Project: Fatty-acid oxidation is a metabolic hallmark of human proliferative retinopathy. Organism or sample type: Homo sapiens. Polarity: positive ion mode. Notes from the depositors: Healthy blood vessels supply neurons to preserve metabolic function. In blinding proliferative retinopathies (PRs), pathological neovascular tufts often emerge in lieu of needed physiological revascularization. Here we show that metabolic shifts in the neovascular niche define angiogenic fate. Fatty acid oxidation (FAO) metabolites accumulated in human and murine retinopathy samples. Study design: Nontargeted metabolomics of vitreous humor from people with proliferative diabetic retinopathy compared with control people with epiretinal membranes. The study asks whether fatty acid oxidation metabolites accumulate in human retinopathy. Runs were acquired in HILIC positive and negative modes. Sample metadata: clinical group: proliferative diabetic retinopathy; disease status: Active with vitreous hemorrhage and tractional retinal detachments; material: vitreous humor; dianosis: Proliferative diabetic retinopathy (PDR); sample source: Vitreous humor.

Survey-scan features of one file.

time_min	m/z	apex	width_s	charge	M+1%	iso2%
2.06	255.113	4.1e6	3	-	-	-
2.06	152.070	1.2e8	2	1	9	-
2.06	228.196	9.8e7	3	1	14	-
2.06	226.180	3.5e7	3	1	13	1
2.06	301.118	1.5e7	3	1	17	-
2.06	244.191	1.4e7	3	1	14	-
2.06	315.134	1.2e7	4	1	14	-
2.06	193.159	1.1e7	3	1	13	-
2.06	211.169	1.1e7	3	1	11	-
2.06	299.139	8.5e6	3	1	16	-
2.06	123.080	7.2e6	4	1	7	-
2.06	298.274	7.0e6	2	1	16	-
2.06	214.180	6.8e6	3	1	13	-
2.06	256.227	6.6e6	3	1	15	-
2.06	175.148	6.0e6	3	1	14	-
2.06	280.263	6.0e6	3	1	18	-
2.06	155.106	4.5e6	5	1	7	-
2.06	109.101	4.4e6	5	1	8	-
2.06	223.115	3.7e6	3	1	12	-
2.06	329.149	3.0e6	3	1	19	-
2.06	333.144	2.6e6	3	1	17	-
2.06	361.139	2.6e6	3	1	15	-
2.06	163.133	2.5e6	4	1	9	23
2.06	375.155	2.4e6	3	1	18	-
2.06	97.065	2.3e6	4	-	-	-
2.06	254.211	2.3e6	3	1	23	-
2.06	137.096	2.1e6	4	-	-	-
2.06	95.085	2.0e6	3	-	-	-
2.06	121.101	2.0e6	4	-	-	-
2.06	253.162	1.9e6	3	-	-	-
2.07	231.072	5.2e6	2	-	-	-
2.07	242.211	3.5e6	3	1	14	-
2.07	200.164	2.7e6	3	-	-	-
2.07	212.164	2.2e6	3	-	-	-
2.08	152.070	1.3e8	3	1	9	-
2.08	214.089	3.0e7	7	-	-	-
2.09	207.159	4.0e6	11	1	13	-
2.09	73.065	3.0e6	10	-	-	-
2.10	231.072	1.8e7	7	1	7	-
2.10	156.040	1.7e7	3	1	5	-
